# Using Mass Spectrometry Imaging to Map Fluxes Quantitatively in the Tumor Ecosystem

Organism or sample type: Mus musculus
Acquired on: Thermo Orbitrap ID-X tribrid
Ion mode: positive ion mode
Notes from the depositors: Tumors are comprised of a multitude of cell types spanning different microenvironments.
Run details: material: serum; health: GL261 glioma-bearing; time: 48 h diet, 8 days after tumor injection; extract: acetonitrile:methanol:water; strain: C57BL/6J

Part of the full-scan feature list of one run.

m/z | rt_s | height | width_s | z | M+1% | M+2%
76.076 | 403 | 8.2e3 | 119 | - | - | -
416.215 | 403 | 8.0e3 | 423 | - | - | -
278.175 | 403 | 7.0e3 | 29 | - | - | -
354.908 | 406 | 1.8e4 | 18 | - | - | -
148.097 | 406 | 9.9e3 | 110 | - | - | -
193.122 | 406 | 9.7e3 | 178 | - | - | -
168.077 | 406 | 9.1e3 | 93 | - | - | -
146.984 | 406 | 8.1e3 | 13 | - | - | -
200.128 | 406 | 6.9e3 | 18 | - | - | -
108.057 | 408 | 7.2e4 | 9 | - | - | -
168.044 | 408 | 6.9e4 | 11 | - | - | -
282.058 | 408 | 6.2e4 | 11 | - | - | -
206.085 | 408 | 3.2e4 | 11 | - | - | -
156.081 | 408 | 2.8e4 | 20 | - | - | -
208.092 | 408 | 2.0e4 | 9 | - | - | -
149.132 | 408 | 8.2e3 | 150 | - | - | -
432.885 | 408 | 7.6e3 | 13 | - | - | -
279.129 | 410 | 1.4e5 | 11 | - | - | -
76.039 | 410 | 1.2e5 | 13 | - | - | -
88.039 | 410 | 1.2e5 | 13 | 1 | 12 | -
205.082 | 410 | 6.9e4 | 11 | - | - | -
109.060 | 410 | 5.2e4 | 11 | - | - | -
150.014 | 410 | 4.2e4 | 13 | - | - | -
207.089 | 410 | 3.8e4 | 11 | - | - | -
120.011 | 410 | 2.7e4 | 15 | - | - | -
177.123 | 410 | 2.7e4 | 15 | - | - | -
82.053 | 410 | 2.5e4 | 18 | - | - | -
139.050 | 410 | 2.4e4 | 42 | - | - | -
198.953 | 410 | 2.3e4 | 24 | - | - | -
112.087 | 410 | 1.9e4 | 116 | - | - | -
258.920 | 410 | 1.9e4 | 22 | - | - | -
184.027 | 410 | 1.7e4 | 9 | - | - | -
245.948 | 410 | 1.6e4 | 9 | - | - | -
137.071 | 410 | 1.3e4 | 171 | - | - | -
144.009 | 410 | 1.3e4 | 9 | - | - | -
146.081 | 410 | 1.1e4 | 101 | - | - | -
203.980 | 410 | 9.1e3 | 9 | - | - | -
125.011 | 410 | 8.6e3 | 11 | - | - | -
119.059 | 410 | 8.6e3 | 15 | - | - | -
182.118 | 410 | 6.6e3 | 57 | - | - | -
